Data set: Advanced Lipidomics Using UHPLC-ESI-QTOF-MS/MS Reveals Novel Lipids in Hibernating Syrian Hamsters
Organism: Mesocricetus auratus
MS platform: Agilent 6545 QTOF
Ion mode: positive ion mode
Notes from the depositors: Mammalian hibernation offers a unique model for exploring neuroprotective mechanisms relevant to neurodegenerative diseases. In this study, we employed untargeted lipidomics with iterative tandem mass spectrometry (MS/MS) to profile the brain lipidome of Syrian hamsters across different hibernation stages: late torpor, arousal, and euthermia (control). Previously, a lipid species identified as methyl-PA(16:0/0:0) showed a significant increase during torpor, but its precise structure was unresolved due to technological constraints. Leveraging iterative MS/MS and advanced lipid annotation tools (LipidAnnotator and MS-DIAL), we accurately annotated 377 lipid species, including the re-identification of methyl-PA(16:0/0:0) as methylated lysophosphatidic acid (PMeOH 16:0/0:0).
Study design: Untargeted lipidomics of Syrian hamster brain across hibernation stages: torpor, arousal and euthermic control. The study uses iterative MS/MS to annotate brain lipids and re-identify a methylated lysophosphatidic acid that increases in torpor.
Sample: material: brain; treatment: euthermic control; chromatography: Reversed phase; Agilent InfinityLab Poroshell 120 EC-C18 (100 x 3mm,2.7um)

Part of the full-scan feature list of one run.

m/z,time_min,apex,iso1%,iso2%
978.949,14.72,5.9e2,-,-
210.196,14.74,8.6e2,-,-
777.781,14.74,6.8e2,-,-
604.976,14.74,5.3e2,-,-
860.719,14.75,7.8e2,-,-
453.166,14.75,7.0e2,-,-
465.387,14.75,7.0e2,-,-
297.202,14.75,5.5e2,-,-
905.827,14.77,2.3e3,-,-
152.144,14.77,2.1e3,-,-
881.819,14.77,1.6e3,-,-
279.159,14.77,7.4e2,-,-
378.330,14.77,5.8e2,-,-
667.646,14.77,5.3e2,-,-
400.345,14.79,1.1e3,-,-
882.977,14.79,7.2e2,-,-
374.328,14.79,6.9e2,-,-
934.893,14.80,1.2e3,67,39
318.279,14.80,7.2e2,-,-
442.338,14.80,6.0e2,-,-
457.289,14.80,5.6e2,-,-
326.378,14.84,4.1e3,-,-
1009.876,14.84,9.5e2,76,-
416.373,14.84,7.1e2,-,-
142.158,14.84,6.9e2,-,-
702.972,14.84,6.2e2,-,-
123.092,14.84,6.1e2,-,-
215.983,14.84,6.0e2,-,-
651.645,14.84,5.5e2,-,-
922.866,14.84,5.1e2,-,-
403.361,14.85,2.4e3,-,-
776.571,14.85,6.7e2,-,-
810.971,14.85,6.3e2,-,-
550.984,14.85,5.2e2,-,-
122.097,14.87,7.6e2,-,-
280.996,14.87,5.6e2,-,-
838.784,14.89,3.4e3,53,21
906.834,14.89,1.5e3,-,-
931.843,14.89,1.4e3,64,-
859.715,14.89,1.4e3,-,-
864.799,14.89,9.7e2,-,-
869.755,14.89,5.6e2,-,-
530.325,14.89,5.6e2,-,-
284.179,14.89,5.4e2,-,-
454.372,14.89,5.4e2,-,-
843.741,14.90,1.6e3,54,-
103.956,14.90,7.2e2,-,-
728.590,14.90,5.5e2,-,-
270.315,14.90,5.4e2,-,-
957.859,14.90,5.3e2,-,-
558.438,14.92,7.7e2,-,-
458.325,14.92,6.1e2,-,-
358.368,14.92,5.9e2,-,-
464.320,14.92,5.1e2,-,-
624.618,14.92,5.1e2,-,-
493.420,14.94,7.7e2,-,-
329.018,14.94,7.1e2,-,-
440.358,14.94,5.8e2,-,-
823.784,14.95,1.0e3,-,-
157.975,14.95,5.4e2,-,-
586.462,14.95,5.2e2,-,-
566.427,14.95,5.1e2,-,-
480.989,14.97,1.3e3,-,-
184.133,14.97,6.7e2,-,-
466.369,14.97,6.6e2,-,-
484.384,14.97,6.0e2,-,-
680.480,14.97,5.4e2,-,-
166.122,14.97,5.2e2,-,-
311.182,14.97,5.1e2,-,-
297.986,14.99,7.0e2,-,-
484.410,14.99,6.0e2,-,-
944.862,14.99,5.9e2,-,-
1033.979,14.99,5.6e2,104,-
667.643,14.99,5.1e2,-,-
985.890,15.00,1.7e3,82,36
823.750,15.00,6.2e2,-,-
790.586,15.00,6.0e2,-,-
759.652,15.00,5.9e2,-,-
172.133,15.02,6.6e2,-,-
120.984,15.02,5.7e2,-,-
948.940,15.04,1.1e3,74,-
108.081,15.04,6.5e2,-,-
150.127,15.04,6.3e2,-,-
960.883,15.04,6.1e2,-,-
500.378,15.04,5.5e2,-,-
392.353,15.04,5.2e2,-,-
436.999,15.05,1.6e3,-,-
377.015,15.05,1.1e3,-,-
992.965,15.05,8.1e2,-,-
604.968,15.05,5.1e2,-,-
138.091,15.07,7.4e2,-,-
409.003,15.07,5.9e2,-,-
466.375,15.07,5.2e2,-,-
332.331,15.09,4.7e3,-,-
184.170,15.09,4.0e3,-,-
395.356,15.09,1.2e3,-,-
784.980,15.09,1.0e3,-,-
243.978,15.10,1.1e3,-,-
321.228,15.10,5.4e2,-,-
457.290,15.10,5.1e2,-,-
226.990,15.12,1.3e3,-,-
485.440,15.12,9.1e2,-,-
119.089,15.12,6.7e2,-,-
333.300,15.12,6.1e2,-,-
469.317,15.12,5.6e2,-,-
142.158,15.12,5.4e2,-,-
214.253,15.14,1.8e3,-,-
971.875,15.14,1.6e3,66,-
159.037,15.14,1.5e3,-,-
370.387,15.14,8.2e2,-,-
179.118,15.14,5.1e2,-,-
327.381,15.15,1.1e3,-,-
1023.892,15.15,1.0e3,74,-
300.988,15.15,9.4e2,-,-
136.112,15.15,7.2e2,-,-
151.122,15.15,6.9e2,-,-
752.558,15.15,5.7e2,-,-
116.107,15.15,5.5e2,-,-
904.833,15.17,1.8e3,-,-
300.289,15.17,6.2e2,-,-
166.123,15.17,5.9e2,-,-
533.976,15.17,5.5e2,-,-
124.112,15.19,4.8e3,-,-
227.214,15.19,6.9e2,-,-
586.459,15.19,6.6e2,-,-
184.134,15.19,6.6e2,-,-
542.427,15.19,6.3e2,-,-
972.936,15.19,5.3e2,-,-
878.816,15.20,1.9e3,-,-
909.788,15.20,8.9e2,66,-
449.034,15.20,7.6e2,-,-
228.196,15.20,7.4e2,-,-
523.429,15.20,5.5e2,-,-
899.745,15.22,1.0e3,57,-
883.771,15.22,9.6e2,68,-
925.764,15.22,8.0e2,76,-
703.539,15.22,6.0e2,-,-
857.756,15.23,3.3e3,47,-
873.730,15.23,2.9e3,58,25
157.140,15.23,1.4e3,-,-
728.560,15.23,9.9e2,51,-
480.309,15.23,9.2e2,-,-
120.985,15.23,7.1e2,-,-
341.397,15.23,5.9e2,-,-
430.293,15.23,5.8e2,-,-
339.038,15.23,5.3e2,-,-
409.372,15.25,8.7e2,-,-
361.365,15.25,5.9e2,-,-
697.652,15.25,5.6e2,-,-
355.368,15.27,9.2e2,-,-
124.087,15.27,5.3e2,-,-
256.300,15.27,5.2e2,-,-
435.379,15.28,1.7e3,-,-
371.228,15.28,6.8e2,-,-
343.131,15.28,6.0e2,-,-
181.170,15.28,5.7e2,-,-
183.185,15.28,5.5e2,-,-
528.410,15.28,5.5e2,-,-
724.516,15.30,7.7e2,-,-
268.300,15.32,9.4e2,-,-
550.628,15.32,7.4e2,-,-
617.007,15.32,7.2e2,-,-
187.032,15.32,5.7e2,-,-
465.332,15.33,8.2e2,-,-
167.964,15.35,7.7e2,-,-
823.749,15.35,6.4e2,-,-
224.212,15.35,5.9e2,-,-
439.148,15.35,5.7e2,-,-
150.127,15.37,6.9e2,-,-
565.966,15.37,5.3e2,-,-
962.953,15.38,6.7e2,87,-
705.015,15.38,6.3e2,-,-
177.014,15.38,6.2e2,-,-
1006.978,15.38,5.6e2,-,-
458.326,15.38,5.6e2,-,-
760.578,15.38,5.4e2,-,-
319.284,15.40,7.4e2,-,-
613.476,15.40,6.6e2,-,-
696.437,15.40,6.6e2,-,-
1038.910,15.40,6.0e2,-,-
383.028,15.40,5.9e2,-,-
624.620,15.40,5.6e2,-,-
112.095,15.42,2.0e3,-,-
251.184,15.42,6.5e2,-,-
950.894,15.42,5.1e2,-,-
446.259,15.42,5.1e2,-,-
169.134,15.43,1.0e3,-,-
244.955,15.45,1.3e3,-,-
137.107,15.45,5.7e2,-,-
228.196,15.45,5.4e2,-,-
358.206,15.45,5.3e2,-,-
465.388,15.47,9.8e2,-,-
1037.907,15.47,7.7e2,-,-
379.280,15.47,6.7e2,-,-
381.340,15.47,6.6e2,-,-
609.593,15.48,8.6e2,-,-
320.294,15.48,6.3e2,-,-
138.092,15.48,6.0e2,-,-
410.323,15.48,5.1e2,-,-
270.315,15.48,5.1e2,-,-
284.179,15.50,5.8e2,-,-
116.107,15.50,5.7e2,-,-
150.127,15.50,5.7e2,-,-
358.368,15.50,5.3e2,-,-
400.377,15.50,5.3e2,-,-
538.948,15.50,5.1e2,-,-
933.860,15.53,9.5e2,-,-
427.389,15.53,7.4e2,-,-
256.299,15.53,6.3e2,-,-
867.817,15.53,6.2e2,-,-
457.289,15.55,5.1e2,-,-
533.976,15.57,5.6e2,-,-
300.202,15.58,1.9e3,-,-
454.373,15.58,7.5e2,-,-
496.984,15.58,6.0e2,-,-
506.959,15.58,5.6e2,-,-
321.227,15.58,5.2e2,-,-
907.843,15.60,2.7e3,68,25
525.015,15.60,5.7e2,-,-
378.331,15.60,5.4e2,-,-
934.867,15.62,7.6e2,-,-
586.463,15.62,6.2e2,-,-
838.770,15.62,5.1e2,-,-
118.123,15.63,1.3e3,-,-
959.879,15.63,6.1e2,76,-
144.102,15.63,5.1e2,-,-
528.437,15.65,6.4e2,-,-
484.384,15.65,6.0e2,-,-
271.001,15.65,5.9e2,-,-
183.185,15.65,5.6e2,-,-
136.112,15.65,5.6e2,-,-
337.180,15.67,7.6e2,-,-
361.223,15.67,6.7e2,-,-
355.033,15.67,6.2e2,-,-
267.053,15.67,5.9e2,-,-
824.515,15.67,5.8e2,-,-
318.279,15.70,8.2e2,-,-
251.186,15.70,6.4e2,-,-
667.645,15.70,5.2e2,-,-
110.084,15.72,9.8e2,-,-
898.971,15.72,5.3e2,-,-
267.017,15.73,1.2e3,-,-
270.315,15.73,6.2e2,-,-
123.092,15.73,5.8e2,-,-
226.991,15.75,1.2e3,-,-
117.147,15.75,6.5e2,-,-
120.984,15.75,5.8e2,-,-
138.091,15.75,5.7e2,-,-
950.895,15.75,5.6e2,-,-
142.159,15.75,5.6e2,-,-
976.973,15.77,8.7e2,67,-
215.983,15.77,6.4e2,-,-
445.381,15.78,1.2e3,-,-
531.407,15.78,7.7e2,-,-
246.952,15.78,5.4e2,-,-
776.572,15.80,6.3e2,-,-
184.133,15.80,6.3e2,-,-
436.386,15.80,6.1e2,-,-
177.014,15.80,6.1e2,-,-
221.117,15.82,7.8e2,-,-
481.025,15.82,7.7e2,-,-
1051.922,15.82,6.2e2,84,-
214.011,15.82,5.2e2,-,-
341.397,15.82,5.1e2,-,-
565.362,15.82,5.1e2,-,-
787.018,15.83,5.8e2,-,-
297.202,15.83,5.6e2,-,-
629.503,15.85,8.6e2,-,-
101.060,15.85,6.5e2,-,-
258.279,15.85,6.3e2,-,-
187.031,15.85,5.9e2,-,-
280.996,15.85,5.7e2,-,-
367.033,15.87,7.9e2,-,-
477.031,15.87,7.6e2,-,-
172.133,15.87,6.1e2,-,-
159.000,15.88,1.4e3,-,-
136.112,15.88,7.2e2,-,-
443.012,15.88,7.1e2,-,-
494.566,15.88,6.3e2,-,-
103.956,15.90,6.9e2,-,-
496.984,15.90,6.0e2,-,-
334.223,15.90,5.6e2,-,-
131.006,15.92,2.0e3,-,-
213.045,15.92,1.4e3,-,-
405.368,15.92,1.2e3,-,-
138.091,15.92,5.3e2,-,-
973.891,15.93,1.1e3,82,-
534.996,15.93,8.2e2,-,-
309.228,15.93,7.5e2,-,-
736.997,15.93,6.9e2,-,-
604.972,15.93,5.5e2,-,-
906.848,15.95,1.3e3,-,-
585.445,15.95,6.1e2,-,-
542.427,15.95,5.7e2,-,-
550.988,15.95,5.7e2,-,-
168.150,15.95,5.5e2,-,-
277.146,15.95,5.4e2,-,-
947.874,15.97,3.3e3,71,-
538.397,15.97,6.3e2,-,-
911.800,15.98,6.2e2,-,-
484.384,15.98,6.1e2,-,-
320.294,15.98,5.5e2,-,-
774.978,15.98,5.2e2,-,-
185.014,16.00,2.6e3,-,-
591.023,16.00,1.3e3,-,-
181.170,16.00,7.5e2,-,-
927.778,16.00,5.8e2,-,-
150.127,16.00,5.8e2,-,-
457.288,16.00,5.6e2,-,-
901.761,16.02,3.0e3,71,27
885.787,16.02,3.0e3,62,27
464.994,16.02,1.9e3,-,-
578.987,16.02,1.3e3,-,-
607.018,16.03,1.0e3,-,-
503.007,16.03,8.7e2,-,-
408.961,16.07,5.9e2,-,-
721.008,16.07,5.2e2,-,-
389.259,16.08,9.0e2,-,-
166.123,16.08,5.4e2,-,-
838.769,16.08,5.3e2,-,-
533.977,16.08,5.2e2,-,-
703.538,16.10,7.6e2,-,-
506.959,16.10,6.6e2,-,-
444.309,16.10,6.5e2,-,-
343.132,16.10,5.3e2,-,-
458.322,16.10,5.2e2,-,-
476.307,16.12,2.4e3,-,-
599.461,16.12,7.6e2,-,-
484.410,16.12,7.5e2,-,-
705.015,16.12,6.2e2,-,-
273.184,16.12,5.7e2,-,-
440.384,16.12,5.4e2,-,-
267.053,16.12,5.1e2,-,-
192.138,16.13,7.8e2,-,-
542.427,16.13,7.3e2,-,-
300.289,16.13,6.7e2,-,-
279.159,16.15,7.3e2,-,-
553.371,16.15,5.9e2,-,-
613.477,16.15,5.7e2,-,-
990.985,16.15,5.7e2,-,-
286.961,16.15,5.1e2,-,-
329.019,16.17,7.4e2,-,-
214.982,16.17,5.5e2,-,-
466.369,16.18,7.1e2,-,-
277.146,16.18,5.4e2,-,-
179.119,16.18,5.0e2,-,-
336.311,16.20,9.6e2,-,-
565.966,16.20,5.8e2,-,-
171.139,16.22,5.6e2,-,-
528.436,16.22,5.1e2,-,-
256.998,16.23,1.8e3,-,-
226.992,16.23,1.3e3,-,-
140.126,16.25,1.7e3,-,-
251.185,16.25,6.7e2,-,-
523.431,16.25,6.5e2,-,-
123.092,16.25,5.8e2,-,-
172.133,16.25,5.6e2,-,-
937.883,16.25,5.5e2,-,-
343.131,16.27,5.6e2,-,-
794.977,16.27,5.4e2,-,-
737.542,16.27,5.3e2,-,-
144.103,16.28,6.2e2,-,-
116.107,16.28,6.2e2,-,-
935.875,16.30,2.0e3,63,-
894.845,16.30,8.6e2,-,-
351.194,16.30,6.1e2,-,-
469.316,16.30,5.8e2,-,-
344.298,16.30,5.1e2,-,-
449.395,16.32,1.1e3,-,-
185.169,16.32,1.0e3,-,-
689.020,16.32,8.7e2,-,-
110.084,16.32,8.6e2,-,-
402.234,16.32,5.8e2,-,-
453.346,16.32,5.5e2,-,-
824.762,16.32,5.1e2,-,-
494.566,16.32,5.1e2,-,-
383.028,16.33,7.8e2,-,-
361.365,16.33,5.8e2,-,-
571.428,16.33,5.3e2,-,-
284.993,16.35,2.2e3,-,-
151.123,16.35,6.0e2,-,-
380.966,16.37,5.8e2,-,-
744.944,16.37,5.7e2,-,-
613.476,16.37,5.4e2,-,-
528.437,16.37,5.2e2,-,-
128.125,16.38,1.1e3,-,-
190.126,16.38,9.7e2,-,-
586.462,16.38,6.8e2,-,-
138.091,16.38,6.3e2,-,-
987.906,16.38,6.0e2,-,-
253.002,16.38,5.9e2,-,-
624.619,16.38,5.4e2,-,-
961.891,16.40,8.4e2,81,-
715.011,16.40,6.6e2,-,-
667.644,16.40,5.4e2,-,-
151.121,16.40,5.1e2,-,-
465.388,16.42,7.9e2,-,-
850.987,16.42,5.7e2,-,-
120.984,16.42,5.5e2,-,-
565.362,16.43,5.9e2,-,-
